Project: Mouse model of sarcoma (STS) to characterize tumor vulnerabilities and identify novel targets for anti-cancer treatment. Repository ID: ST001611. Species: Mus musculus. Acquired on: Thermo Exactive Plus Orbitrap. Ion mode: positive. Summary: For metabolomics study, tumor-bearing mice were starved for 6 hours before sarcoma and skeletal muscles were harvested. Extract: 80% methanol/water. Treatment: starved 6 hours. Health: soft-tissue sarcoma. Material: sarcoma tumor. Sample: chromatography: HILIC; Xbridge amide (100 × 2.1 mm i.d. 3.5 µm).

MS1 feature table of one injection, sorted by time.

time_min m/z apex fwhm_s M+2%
2.48 708.650 3.7e4 7 -
2.48 113.132 2.5e4 8 -
2.48 339.049 2.3e4 22 -
2.48 548.427 2.2e4 6 -
2.50 398.242 4.5e5 20 -
2.50 414.216 4.3e5 13 -
2.50 375.214 3.4e5 22 -
2.50 371.335 2.9e5 14 -
2.50 526.362 2.3e5 10 -
2.50 429.241 1.8e5 19 -
2.50 71.084 1.8e5 8 -
2.50 285.204 1.1e5 24 -
2.50 372.344 9.9e4 13 -
2.50 413.266 9.4e4 20 -
2.50 215.126 7.2e4 24 -
2.50 392.288 6.4e4 17 -
2.50 116.891 6.3e4 14 -
2.50 371.361 5.7e4 12 -
2.50 304.228 5.7e4 19 -
2.50 437.302 4.4e4 12 -
2.50 371.241 4.0e4 10 -
2.50 421.330 2.8e4 10 -
2.50 458.281 2.3e4 13 -
2.50 324.275 2.2e4 8 -
2.52 315.178 2.5e4 16 -
2.52 73.065 2.4e4 5 -
2.54 71.085 2.3e5 11 -
2.54 430.285 4.4e4 10 -
2.54 746.569 3.4e4 13 -
2.54 371.553 3.0e4 10 -
2.56 71.084 1.8e5 14 -
2.56 92.828 1.5e5 14 -
2.56 758.651 7.8e4 12 -
2.56 93.079 5.1e4 13 -
2.58 763.606 4.5e5 11 16
2.58 359.241 4.4e5 7 -
2.58 86.096 4.2e5 29 -
2.58 155.154 4.1e5 25 -
2.58 193.131 4.0e5 7 -
2.58 114.893 3.9e5 16 -
2.58 146.981 3.3e5 12 -
2.58 74.071 2.6e5 23 -
2.58 98.919 2.1e5 7 -
2.58 221.163 1.7e5 7 -
2.58 185.115 1.7e5 19 -
2.58 170.071 1.5e5 30 -
2.58 354.286 1.5e5 25 -
2.58 103.956 1.3e5 14 -
2.58 209.105 1.0e5 8 -
2.58 82.945 1.0e5 18 -
2.58 457.278 9.4e4 7 -
2.58 467.231 9.2e4 11 -
2.58 121.966 8.8e4 16 -
2.58 139.915 8.7e4 6 -
2.58 157.084 7.7e4 8 -
2.58 451.256 7.6e4 10 -
2.58 257.136 7.1e4 20 -
2.58 329.230 6.7e4 8 -
2.58 449.266 6.2e4 8 -
2.58 237.137 6.0e4 6 -
2.58 444.404 5.9e4 12 -
2.58 454.369 5.9e4 8 -
2.58 201.089 5.5e4 8 -
2.58 351.100 5.3e4 19 -
2.58 105.954 5.1e4 7 -
2.58 170.855 4.7e4 17 -
2.58 221.020 4.7e4 25 -
2.58 251.126 4.6e4 6 -
2.58 273.168 4.4e4 22 -
2.58 279.094 4.2e4 25 -
2.58 345.204 4.2e4 27 -
2.58 430.243 4.1e4 18 -
2.58 551.062 4.0e4 19 -
2.58 123.941 3.8e4 7 -
2.58 172.852 3.8e4 14 -
2.58 156.081 3.7e4 6 -
2.58 357.226 3.7e4 5 -
2.58 335.125 3.6e4 16 -
2.58 271.188 3.6e4 18 -
2.58 343.210 3.5e4 6 -
2.58 448.350 3.5e4 8 -
2.58 173.079 3.5e4 18 -
2.58 184.087 3.4e4 7 -
2.58 469.228 3.4e4 6 -
2.58 495.064 3.1e4 24 -
2.58 169.134 3.0e4 35 -
2.58 244.787 2.9e4 13 -
2.58 197.165 2.9e4 29 -
2.58 288.769 2.8e4 11 -
2.58 304.743 2.7e4 13 -
2.58 213.110 2.7e4 14 -
2.58 113.133 2.6e4 5 -
2.58 201.110 2.6e4 13 -
2.58 406.389 2.3e4 6 -
2.58 231.171 2.3e4 24 -
2.58 186.829 2.2e4 10 -
2.60 301.178 5.0e4 6 -
2.60 122.097 3.6e4 17 -
2.62 453.405 3.3e5 10 -
2.62 74.097 3.0e5 27 -
